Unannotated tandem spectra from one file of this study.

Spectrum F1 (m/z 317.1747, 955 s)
strong (>30%): 107.0484 133.0647 147.0807 187.0660 187.1080 281.1549
medium (5-30%): 105.0674 108.0468 145.0669 161.0912 188.1024 282.1627 299.1712 317.1755
